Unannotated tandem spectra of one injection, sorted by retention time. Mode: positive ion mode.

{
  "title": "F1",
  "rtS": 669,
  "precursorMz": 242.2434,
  "mz_values": [151.884, 160.980, 186.218, 202.217, 203.138, 203.219, 204.054, 223.155, 228.013],
  "intensity_values": [894, 500, 999, 552, 736, 552, 500, 526, 788]
}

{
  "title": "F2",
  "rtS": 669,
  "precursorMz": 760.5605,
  "mz_values": [177.051, 250.186, 251.162, 314.279, 323.225, 377.277, 381.247, 385.193, 419.274, 419.734, 439.337, 455.386, 459.921, 475.346, 476.342, 476.360, 477.326, 478.359, 502.373, 503.378, 505.389, 547.430, 559.495, 565.510, 577.438, 578.998, 579.553, 601.495, 606.533, 608.783, 640.890, 643.357, 644.550, 657.364, 675.561, 740.529],
  "intensity_values": [228, 143, 150, 214, 250, 143, 143, 278, 179, 186, 207, 171, 136, 193, 228, 150, 143, 164, 200, 999, 143, 150, 179, 179, 143, 150, 150, 164, 143, 150, 171, 143, 150, 171, 200, 193]
}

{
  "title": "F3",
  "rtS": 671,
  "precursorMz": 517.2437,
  "mz_values": [165.089, 172.115, 193.049, 197.045, 215.132, 244.038, 245.037, 246.027, 246.054, 247.064, 254.253, 264.268, 273.164, 281.058, 303.157, 311.097, 312.091, 312.161, 335.248, 340.239, 351.195, 364.846, 385.183, 386.364, 425.333, 436.826, 440.319, 452.097, 466.218, 471.341, 484.401, 485.387, 506.448, 514.543],
  "intensity_values": [221, 89, 115, 106, 128, 999, 81, 132, 349, 85, 111, 98, 115, 111, 85, 94, 85, 89, 85, 115, 85, 106, 102, 98, 89, 136, 128, 85, 162, 157, 132, 208, 145, 106]
}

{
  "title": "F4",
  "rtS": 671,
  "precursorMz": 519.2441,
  "mz_values": [244.033, 244.052, 246.034, 246.048, 262.254, 289.192, 314.106, 317.390, 318.794, 334.204, 358.192, 377.306, 385.182, 386.190, 391.313, 392.163, 399.869, 418.770, 420.288, 421.341, 433.360, 442.359, 473.348, 475.262, 479.388, 484.377, 485.355, 500.268],
  "intensity_values": [346, 663, 999, 880, 182, 394, 403, 259, 182, 269, 221, 192, 519, 490, 192, 192, 288, 298, 192, 182, 202, 211, 250, 230, 413, 211, 192, 240]
}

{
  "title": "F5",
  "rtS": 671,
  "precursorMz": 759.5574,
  "mz_values": [181.089, 195.092, 281.040, 290.202, 424.062, 433.327, 478.368, 483.503, 489.341, 489.357, 489.399, 503.378, 503.392, 504.371, 504.391, 517.384, 518.376, 521.672, 531.384, 533.472, 553.489, 558.510, 565.532, 573.493, 579.508, 579.527, 579.550, 600.423, 601.528, 644.626, 661.467, 677.058, 701.502, 733.775, 757.540, 759.567],
  "intensity_values": [192, 164, 171, 164, 144, 178, 178, 144, 178, 178, 240, 459, 492, 185, 151, 164, 205, 192, 281, 144, 171, 151, 673, 192, 322, 671, 285, 157, 999, 144, 212, 151, 233, 164, 335, 608]
}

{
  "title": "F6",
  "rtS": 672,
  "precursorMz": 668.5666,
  "mz_values": [151.105, 179.180, 243.930, 264.253, 265.274, 282.271, 283.262, 283.284, 284.267, 284.281, 285.276, 309.268, 311.294, 311.309, 312.299, 312.318, 313.303, 314.303, 338.326, 339.135, 349.250, 368.367, 387.205, 411.243, 420.937, 448.175, 464.308, 479.866, 552.391, 586.547, 603.405, 630.585, 631.510, 643.425, 650.652, 668.558],
  "intensity_values": [20, 21, 21, 20, 25, 21, 719, 89, 151, 94, 42, 32, 999, 234, 206, 32, 21, 33, 29, 26, 34, 38, 20, 20, 20, 24, 41, 36, 23, 32, 25, 29, 50, 41, 46, 65]
}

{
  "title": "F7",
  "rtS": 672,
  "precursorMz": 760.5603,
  "mz_values": [155.099, 167.035, 167.063, 181.082, 195.091, 265.178, 272.272, 288.204, 415.041, 475.334, 476.350, 482.390, 489.351, 503.265, 503.352, 503.377, 504.388, 505.387, 532.467, 535.355, 537.441, 564.350, 566.524, 574.492, 579.541, 580.534, 587.411, 595.278, 601.502, 601.530, 602.520, 617.451, 630.461, 692.596, 701.099, 745.136],
  "intensity_values": [226, 273, 198, 198, 273, 207, 452, 273, 207, 603, 349, 245, 490, 245, 207, 650, 368, 198, 330, 631, 283, 264, 207, 349, 999, 613, 245, 245, 584, 631, 245, 198, 226, 368, 207, 198]
}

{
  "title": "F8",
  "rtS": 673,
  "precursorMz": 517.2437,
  "mz_values": [165.100, 174.021, 175.974, 175.982, 223.060, 233.116, 244.038, 244.071, 246.047, 250.172, 264.222, 270.238, 281.057, 308.319, 312.099, 315.106, 376.925, 385.182, 386.064, 390.133, 471.344, 476.414, 477.311, 477.417, 513.370],
  "intensity_values": [419, 290, 709, 886, 306, 290, 830, 306, 338, 290, 306, 354, 757, 999, 322, 290, 354, 322, 403, 322, 306, 338, 403, 403, 354]
}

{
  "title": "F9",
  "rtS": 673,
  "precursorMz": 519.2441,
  "mz_values": [163.076, 189.898, 218.165, 244.037, 244.044, 246.038, 246.055, 246.870, 256.225, 283.259, 296.033, 301.934, 305.172, 313.086, 324.043, 330.131, 379.386, 405.443, 408.128, 440.848, 453.145, 460.333, 463.327, 474.352, 477.303, 479.279, 481.243, 486.380],
  "intensity_values": [553, 595, 383, 637, 394, 383, 383, 383, 510, 510, 404, 999, 702, 808, 383, 383, 595, 404, 404, 383, 765, 383, 489, 531, 383, 510, 659, 425]
}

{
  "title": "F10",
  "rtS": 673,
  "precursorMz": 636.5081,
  "mz_values": [283.257, 311.307, 383.405, 449.383, 621.662, 636.512],
  "intensity_values": [201, 999, 196, 264, 333, 204]
}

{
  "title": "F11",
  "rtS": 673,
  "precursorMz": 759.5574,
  "mz_values": [181.082, 189.165, 195.097, 246.216, 265.190, 293.189, 338.324, 350.275, 443.212, 449.367, 472.754, 475.343, 476.354, 477.373, 481.391, 489.340, 490.351, 490.389, 503.353, 503.378, 504.379, 506.729, 520.588, 529.452, 531.433, 542.291, 576.193, 579.528, 579.555, 590.804, 591.484, 603.487, 603.527, 604.938, 608.598, 616.963],
  "intensity_values": [255, 284, 293, 189, 274, 293, 208, 208, 199, 189, 246, 199, 999, 199, 217, 199, 444, 293, 596, 529, 378, 340, 407, 274, 435, 274, 199, 217, 388, 340, 255, 548, 624, 265, 189, 284]
}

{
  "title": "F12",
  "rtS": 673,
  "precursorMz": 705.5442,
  "mz_values": [159.191, 205.124, 309.126, 317.739, 321.129, 325.272, 353.179, 377.266, 393.271, 393.430, 402.007, 405.331, 409.886, 421.232, 425.039, 448.315, 491.407, 523.376, 536.325, 549.377, 556.913, 563.479, 575.459, 617.493, 645.431, 646.612, 666.913, 668.604, 669.369, 669.576, 669.604, 670.505, 690.991, 694.830, 699.646, 705.535],
  "intensity_values": [304, 266, 266, 240, 379, 291, 278, 253, 253, 304, 304, 253, 329, 240, 430, 329, 240, 266, 240, 253, 253, 304, 455, 253, 392, 240, 304, 291, 278, 304, 316, 341, 278, 266, 392, 999]
}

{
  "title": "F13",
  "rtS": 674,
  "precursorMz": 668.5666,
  "mz_values": [155.007, 197.778, 201.156, 283.265, 284.265, 285.270, 286.272, 311.298, 312.285, 312.296, 312.310, 317.208, 319.920, 337.155, 339.336, 347.111, 376.307, 390.335, 410.310, 423.199, 445.436, 454.378, 465.194, 465.282, 465.302, 483.444, 485.272, 497.346, 497.362, 509.363, 513.349, 611.514, 620.526],
  "intensity_values": [23, 24, 32, 735, 130, 39, 44, 999, 54, 78, 35, 23, 25, 35, 34, 54, 26, 35, 93, 34, 26, 28, 25, 35, 38, 23, 23, 29, 23, 42, 25, 23, 24]
}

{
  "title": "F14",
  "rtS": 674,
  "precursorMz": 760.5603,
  "mz_values": [181.089, 195.106, 203.185, 206.079, 211.215, 264.272, 312.302, 353.283, 364.935, 381.317, 407.327, 409.286, 449.383, 453.362, 461.313, 475.351, 476.317, 489.910, 503.374, 517.449, 518.391, 523.360, 531.383, 537.492, 564.632, 565.531, 587.508, 591.454, 602.520, 605.374, 639.784, 672.576, 674.590, 716.624, 718.553, 734.564],
  "intensity_values": [198, 289, 182, 380, 198, 231, 231, 182, 173, 173, 190, 239, 231, 198, 198, 908, 215, 173, 999, 198, 173, 297, 363, 173, 173, 198, 421, 173, 215, 248, 198, 231, 289, 190, 190, 297]
}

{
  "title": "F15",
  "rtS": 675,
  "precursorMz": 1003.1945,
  "mz_values": [193.081, 204.137, 207.040, 208.024, 226.952, 235.239, 269.004, 283.043, 283.260, 324.725, 341.023, 342.037, 343.017, 344.010, 346.774, 357.076, 373.106, 397.195, 430.084, 432.245, 576.323, 585.485, 589.001, 656.572, 657.194, 686.452, 701.522, 759.809, 792.890, 824.682, 962.972, 989.573],
  "intensity_values": [824, 438, 473, 333, 368, 491, 386, 368, 351, 964, 684, 438, 316, 316, 561, 771, 316, 368, 316, 368, 386, 316, 333, 316, 316, 351, 351, 421, 999, 351, 631, 579]
}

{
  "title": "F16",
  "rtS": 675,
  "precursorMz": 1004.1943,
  "mz_values": [209.069, 240.143, 267.009, 268.999, 282.936, 283.722, 311.293, 324.325, 326.915, 417.028, 443.519, 457.295, 462.321, 478.113, 479.152, 521.527, 590.533, 593.698, 616.146, 651.100, 665.589, 667.085, 677.479, 686.889, 692.970, 709.460, 728.704, 749.564, 757.605, 761.528, 786.607, 817.677, 829.605, 851.680, 987.884, 1002.368],
  "intensity_values": [461, 384, 999, 423, 672, 500, 423, 384, 461, 365, 500, 346, 461, 461, 480, 576, 423, 403, 576, 403, 384, 519, 461, 384, 787, 787, 480, 403, 403, 403, 615, 365, 596, 634, 576, 442]
}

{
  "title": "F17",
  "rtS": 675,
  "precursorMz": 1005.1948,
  "mz_values": [150.045, 265.246, 303.862, 320.166, 336.226, 365.183, 382.179, 406.149, 463.034, 547.380, 583.438, 603.286, 629.546, 648.987, 715.535, 743.458, 745.281, 753.575, 968.677, 1003.244, 1005.207],
  "intensity_values": [221, 279, 419, 244, 279, 221, 256, 209, 256, 256, 209, 279, 407, 209, 221, 244, 244, 291, 209, 221, 999]
}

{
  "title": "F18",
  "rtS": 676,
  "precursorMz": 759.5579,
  "mz_values": [181.076, 201.162, 240.238, 249.147, 293.219, 373.274, 391.226, 453.344, 453.371, 467.351, 475.320, 476.340, 476.353, 489.358, 496.450, 503.364, 505.317, 505.380, 546.336, 557.387, 579.536, 579.563, 588.523, 601.510, 601.553, 602.526, 603.021, 605.029, 613.372, 616.562, 715.012, 719.699, 740.649, 743.635, 744.545, 757.932],
  "intensity_values": [313, 641, 462, 328, 507, 313, 462, 403, 313, 328, 328, 447, 328, 567, 328, 358, 358, 403, 492, 313, 606, 509, 403, 999, 716, 343, 522, 447, 447, 492, 358, 417, 313, 477, 582, 552]
}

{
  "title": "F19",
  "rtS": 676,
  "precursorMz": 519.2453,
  "mz_values": [173.132, 176.953, 177.965, 177.976, 193.159, 246.039, 269.255, 270.996, 312.102, 314.089, 324.149, 358.261, 366.214, 376.220, 382.162, 385.179, 389.216, 395.298, 409.256, 425.181, 433.382, 440.175, 475.273, 476.159, 477.416, 477.444, 479.308, 480.351, 481.291, 484.447, 486.393, 486.431, 500.433],
  "intensity_values": [640, 624, 312, 453, 312, 640, 515, 437, 375, 297, 640, 312, 281, 437, 328, 390, 328, 390, 515, 312, 281, 297, 640, 390, 312, 343, 297, 999, 312, 437, 281, 359, 328]
}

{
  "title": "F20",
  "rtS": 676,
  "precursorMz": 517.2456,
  "mz_values": [224.106, 244.036, 244.045, 244.076, 246.049, 312.093, 312.108, 312.153, 319.151, 335.954, 377.273, 380.178, 383.176, 432.304, 471.388, 477.151, 477.209, 481.348],
  "intensity_values": [411, 464, 946, 321, 357, 321, 732, 607, 464, 321, 446, 589, 339, 321, 375, 321, 999, 411]
}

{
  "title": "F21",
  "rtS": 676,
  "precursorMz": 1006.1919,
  "mz_values": [197.028, 261.231, 325.224, 326.195, 354.980, 363.278, 413.312, 417.132, 429.320, 449.861, 465.935, 485.334, 548.336, 622.387, 638.373, 654.803, 665.741, 677.482, 851.645, 920.714, 1004.237, 1004.280],
  "intensity_values": [413, 434, 608, 999, 456, 500, 434, 413, 717, 586, 391, 565, 500, 413, 478, 933, 608, 413, 825, 413, 478, 543]
}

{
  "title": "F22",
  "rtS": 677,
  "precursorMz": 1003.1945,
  "mz_values": [191.030, 207.033, 227.063, 258.005, 266.993, 269.005, 270.315, 271.038, 281.044, 281.061, 341.010, 344.014, 345.015, 355.064, 355.141, 357.072, 357.088, 358.071, 360.065, 361.241, 424.947, 428.201, 430.757, 515.356, 544.164, 593.299, 633.520, 669.574, 677.510, 714.725, 749.516, 757.962, 763.249, 784.461, 790.486, 928.689],
  "intensity_values": [262, 250, 399, 262, 437, 374, 312, 324, 262, 250, 487, 300, 250, 999, 425, 275, 300, 487, 312, 362, 300, 449, 362, 337, 387, 262, 262, 300, 262, 337, 449, 412, 399, 337, 300, 374]
}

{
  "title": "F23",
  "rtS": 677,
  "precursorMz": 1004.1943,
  "mz_values": [235.170, 251.800, 266.995, 267.279, 269.972, 270.006, 283.059, 284.048, 286.359, 290.262, 315.194, 321.182, 325.714, 345.012, 355.079, 356.060, 394.353, 425.297, 425.752, 491.303, 518.431, 549.490, 560.579, 573.681, 592.282, 636.478, 678.992, 683.271, 683.412, 695.440, 708.922, 777.477, 806.701, 999.828, 1000.574, 1002.344],
  "intensity_values": [545, 432, 454, 432, 545, 999, 613, 500, 477, 477, 545, 522, 772, 454, 454, 454, 545, 477, 522, 522, 795, 545, 454, 636, 545, 727, 749, 522, 999, 590, 568, 477, 454, 454, 500, 454]
}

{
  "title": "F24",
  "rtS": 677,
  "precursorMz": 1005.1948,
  "mz_values": [252.143, 268.992, 273.027, 295.146, 312.289, 321.169, 323.111, 324.067, 344.024, 353.276, 354.157, 361.377, 373.104, 377.183, 389.660, 405.188, 412.342, 436.536, 453.129, 463.238, 503.348, 515.970, 527.514, 545.401, 568.337, 576.438, 591.144, 640.743, 667.833, 719.580, 738.511, 826.614, 850.249, 957.650, 1003.235, 1003.633],
  "intensity_values": [999, 428, 591, 367, 408, 387, 469, 408, 530, 408, 571, 408, 408, 408, 877, 510, 387, 673, 367, 489, 469, 489, 448, 367, 510, 428, 367, 387, 489, 612, 408, 408, 734, 408, 489, 387]
}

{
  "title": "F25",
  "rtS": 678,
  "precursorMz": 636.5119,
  "mz_values": [283.267, 311.298, 591.350, 597.092, 620.647],
  "intensity_values": [621, 999, 486, 796, 824]
}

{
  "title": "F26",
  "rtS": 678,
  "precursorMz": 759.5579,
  "mz_values": [181.050, 181.079, 181.090, 195.100, 239.241, 279.186, 318.391, 318.700, 323.259, 335.200, 365.235, 387.244, 422.252, 435.235, 440.701, 475.342, 475.367, 476.341, 476.361, 489.363, 502.423, 503.365, 503.384, 505.427, 508.876, 517.395, 531.422, 543.443, 587.492, 590.469, 601.541, 602.529, 630.580, 715.598, 720.619, 745.257],
  "intensity_values": [308, 239, 396, 393, 266, 276, 276, 255, 255, 234, 223, 340, 244, 255, 223, 393, 329, 425, 257, 840, 244, 999, 627, 266, 223, 255, 213, 266, 213, 415, 255, 468, 308, 255, 914, 298]
}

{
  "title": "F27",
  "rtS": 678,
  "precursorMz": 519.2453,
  "mz_values": [171.137, 178.094, 244.034, 246.035, 265.146, 276.926, 281.030, 295.193, 314.098, 327.040, 333.856, 365.202, 375.284, 378.261, 384.886, 386.191, 392.249, 402.212, 420.316, 448.396, 448.745, 472.347, 484.382, 485.402, 486.513],
  "intensity_values": [769, 487, 999, 923, 538, 948, 615, 461, 564, 538, 512, 487, 666, 512, 666, 461, 512, 487, 461, 461, 461, 461, 487, 666, 487]
}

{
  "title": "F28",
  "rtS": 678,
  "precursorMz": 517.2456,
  "mz_values": [187.150, 244.044, 246.046, 270.243, 281.045, 281.064, 308.077, 310.107, 328.208, 358.254, 385.172, 385.187, 386.232, 398.284, 421.232, 425.351, 429.180, 471.346, 472.339, 475.281, 477.363, 477.379, 478.431, 479.414, 479.450, 481.182, 481.376, 484.369, 509.448, 515.289],
  "intensity_values": [566, 400, 316, 316, 316, 833, 350, 633, 316, 383, 316, 483, 316, 366, 316, 433, 333, 733, 999, 466, 462, 350, 316, 300, 300, 316, 350, 416, 316, 766]
}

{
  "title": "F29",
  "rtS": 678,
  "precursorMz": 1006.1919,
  "mz_values": [149.983, 240.070, 251.122, 281.051, 311.310, 332.887, 339.211, 377.275, 407.684, 410.026, 418.300, 422.444, 427.220, 494.818, 578.391, 597.196, 606.399, 643.223, 693.209, 709.460, 710.331, 757.555, 784.541, 785.714, 808.979, 875.009, 967.356, 986.083, 988.238, 1004.234, 1004.326, 1004.398, 1004.554, 1006.201],
  "intensity_values": [282, 282, 305, 341, 259, 211, 235, 305, 211, 294, 282, 305, 282, 223, 305, 211, 211, 211, 552, 247, 294, 329, 223, 740, 235, 399, 223, 211, 235, 470, 270, 223, 223, 999]
}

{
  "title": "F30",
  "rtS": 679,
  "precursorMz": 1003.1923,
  "mz_values": [208.030, 223.084, 236.824, 266.997, 269.004, 282.061, 284.277, 296.215, 324.756, 324.976, 326.970, 341.016, 341.033, 342.223, 350.010, 356.070, 357.067, 392.718, 482.836, 503.289, 509.212, 561.439, 565.039, 573.418, 580.418, 622.579, 644.387, 651.234, 684.726, 740.034, 745.571, 757.431, 758.476, 764.582, 791.628, 855.678],
  "intensity_values": [212, 239, 203, 751, 433, 380, 336, 221, 362, 194, 212, 318, 283, 186, 221, 429, 999, 239, 194, 194, 203, 362, 256, 212, 186, 239, 221, 212, 203, 292, 194, 318, 256, 230, 265, 203]
}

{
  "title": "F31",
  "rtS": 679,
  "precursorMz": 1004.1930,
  "mz_values": [229.867, 243.819, 263.745, 267.002, 280.272, 309.281, 341.018, 343.014, 344.016, 358.080, 384.743, 389.218, 430.081, 459.879, 461.375, 486.371, 520.349, 536.210, 543.303, 586.219, 590.581, 634.715, 675.439, 681.297, 698.781, 704.893, 716.128, 732.497, 744.629, 752.268, 985.549, 986.865, 996.870, 1002.163, 1002.348, 1002.428],
  "intensity_values": [230, 230, 230, 432, 279, 259, 279, 250, 250, 259, 230, 269, 211, 288, 221, 230, 240, 288, 279, 230, 240, 317, 211, 317, 221, 317, 317, 288, 250, 288, 547, 259, 317, 221, 394, 999]
}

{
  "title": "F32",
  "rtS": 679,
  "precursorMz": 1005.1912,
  "mz_values": [175.038, 225.064, 225.108, 258.177, 266.026, 267.000, 269.007, 270.331, 282.150, 341.032, 363.235, 366.231, 405.703, 475.819, 534.763, 575.546, 620.713, 622.960, 663.448, 674.213, 693.339, 694.791, 699.085, 703.602, 719.529, 719.585, 749.103, 782.212, 833.490, 869.015, 937.611, 984.843, 996.694, 1003.410, 1003.527, 1003.595],
  "intensity_values": [588, 446, 464, 392, 410, 357, 339, 535, 535, 464, 339, 339, 357, 464, 856, 482, 624, 464, 535, 375, 553, 428, 482, 999, 588, 553, 357, 410, 464, 357, 339, 428, 410, 464, 375, 339]
}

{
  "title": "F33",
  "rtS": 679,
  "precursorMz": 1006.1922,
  "mz_values": [201.902, 293.141, 313.205, 329.123, 355.051, 355.072, 385.173, 392.472, 412.206, 433.294, 435.069, 439.316, 445.432, 489.669, 505.522, 509.314, 548.245, 549.258, 588.440, 620.921, 632.585, 647.503, 693.456, 748.968, 786.771, 820.862, 841.966, 937.571, 1000.954, 1004.229],
  "intensity_values": [999, 510, 958, 489, 571, 469, 795, 611, 530, 510, 367, 815, 367, 714, 469, 387, 367, 448, 387, 571, 673, 428, 591, 489, 367, 428, 367, 367, 367, 387]
}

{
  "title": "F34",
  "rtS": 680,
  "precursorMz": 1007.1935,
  "mz_values": [159.099, 225.060, 270.994, 392.272, 393.307, 411.326, 421.807, 483.296, 500.514, 515.834, 569.373, 650.426, 696.376, 818.674, 870.959, 943.698, 1003.998, 1005.312],
  "intensity_values": [666, 487, 718, 666, 564, 513, 487, 589, 769, 666, 513, 461, 692, 564, 487, 461, 999, 589]
}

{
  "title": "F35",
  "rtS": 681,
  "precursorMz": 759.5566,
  "mz_values": [181.084, 293.222, 293.267, 325.213, 339.335, 383.049, 417.307, 449.255, 453.344, 453.357, 460.350, 461.409, 467.375, 468.244, 475.319, 475.339, 476.344, 489.356, 490.346, 491.379, 503.397, 505.389, 511.848, 521.295, 579.549, 580.576, 585.445, 587.919, 593.540, 601.532, 601.549, 602.510, 660.911, 667.718, 714.565, 741.507],
  "intensity_values": [280, 707, 853, 307, 586, 560, 413, 253, 307, 253, 360, 307, 293, 360, 276, 831, 320, 267, 267, 373, 320, 293, 280, 293, 987, 586, 293, 267, 373, 999, 315, 507, 467, 453, 280, 267]
}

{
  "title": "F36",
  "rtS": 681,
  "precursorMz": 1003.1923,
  "mz_values": [208.995, 218.078, 223.083, 242.175, 269.008, 283.062, 308.859, 328.959, 356.059, 357.089, 359.068, 433.302, 439.133, 451.294, 461.374, 477.023, 493.387, 505.097, 515.483, 521.679, 534.347, 553.162, 578.086, 595.413, 647.491, 656.505, 700.315, 726.996, 751.971, 753.254, 758.964, 792.887, 823.483, 947.733, 958.741, 976.583],
  "intensity_values": [413, 379, 448, 482, 569, 413, 500, 500, 379, 517, 396, 448, 482, 448, 413, 999, 430, 500, 500, 500, 534, 430, 396, 654, 861, 534, 465, 413, 413, 741, 448, 517, 758, 517, 396, 396]
}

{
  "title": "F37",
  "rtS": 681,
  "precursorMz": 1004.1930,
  "mz_values": [269.001, 269.984, 271.921, 281.068, 302.333, 307.860, 312.681, 332.317, 343.027, 346.078, 351.181, 355.067, 357.086, 369.727, 384.057, 469.219, 519.833, 537.463, 538.468, 540.920, 549.896, 558.482, 560.454, 643.536, 667.216, 672.938, 683.461, 699.071, 760.225, 761.389, 783.193, 823.535, 856.210, 965.849, 982.655, 1002.447],
  "intensity_values": [344, 448, 568, 999, 431, 500, 654, 689, 827, 344, 620, 706, 758, 517, 327, 327, 482, 465, 344, 379, 568, 413, 482, 517, 431, 741, 396, 413, 551, 534, 362, 344, 396, 431, 344, 362]
}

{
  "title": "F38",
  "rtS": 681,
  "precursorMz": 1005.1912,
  "mz_values": [246.207, 255.177, 257.882, 259.171, 266.992, 275.988, 280.793, 311.295, 333.279, 343.013, 351.160, 358.069, 380.797, 398.336, 416.205, 431.393, 470.653, 479.326, 486.585, 506.974, 507.345, 532.574, 535.162, 655.575, 657.825, 703.411, 704.793, 721.444, 734.616, 738.576, 825.101, 886.949, 928.843, 991.043, 1003.244, 1003.326],
  "intensity_values": [500, 578, 604, 631, 500, 946, 526, 552, 657, 604, 973, 526, 500, 578, 526, 894, 578, 578, 736, 657, 500, 709, 657, 552, 552, 762, 552, 526, 999, 526, 578, 683, 657, 920, 552, 736]
}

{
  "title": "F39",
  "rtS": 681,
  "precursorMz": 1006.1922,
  "mz_values": [154.036, 263.154, 277.186, 283.262, 309.711, 325.014, 336.252, 379.102, 421.322, 431.994, 461.401, 462.915, 509.387, 520.434, 527.328, 542.702, 545.895, 596.017, 600.714, 622.264, 640.234, 661.438, 674.495, 676.547, 676.630, 684.087, 689.527, 706.566, 709.447, 729.302, 775.521, 780.506, 893.218, 951.599, 995.880, 1006.181],
  "intensity_values": [448, 367, 510, 367, 551, 387, 367, 530, 693, 510, 408, 408, 510, 367, 530, 448, 489, 530, 387, 408, 489, 367, 448, 367, 387, 367, 408, 367, 408, 571, 408, 612, 408, 999, 510, 815]
}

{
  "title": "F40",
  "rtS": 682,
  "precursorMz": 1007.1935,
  "mz_values": [224.100, 265.145, 267.087, 276.324, 279.217, 311.295, 312.290, 335.211, 342.213, 352.344, 354.040, 389.270, 405.263, 494.748, 504.938, 578.404, 620.090, 637.441, 650.934, 694.558, 747.399, 762.567, 769.340, 771.624, 778.987, 871.652, 871.841, 961.755, 976.706, 1005.242, 1005.310],
  "intensity_values": [280, 244, 292, 366, 232, 292, 232, 232, 232, 232, 341, 256, 256, 256, 402, 329, 256, 292, 219, 219, 219, 256, 244, 232, 305, 305, 232, 219, 219, 999, 305]
}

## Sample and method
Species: Zostera marina
Study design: Eelgrass (Zostera marina) leaf surface and whole tissue metabolites were compared across extraction methods by LC-MS/MS to understand chemical defence against epiphytic yeasts. Surface extracts were obtained by C18 adsorption or isopropanol dipping, and whole leaf extracts by methanol extraction before and after surface removal.
Run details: method: UPLC-QTOF DDA MS/MS, 1 uL injection; material: leaf; extract: leaf surface, C18 solid-phase adsorption, methanol elution
Project: Zostera 171106 CDWpeak 150-1200mz
Tags: seagrass
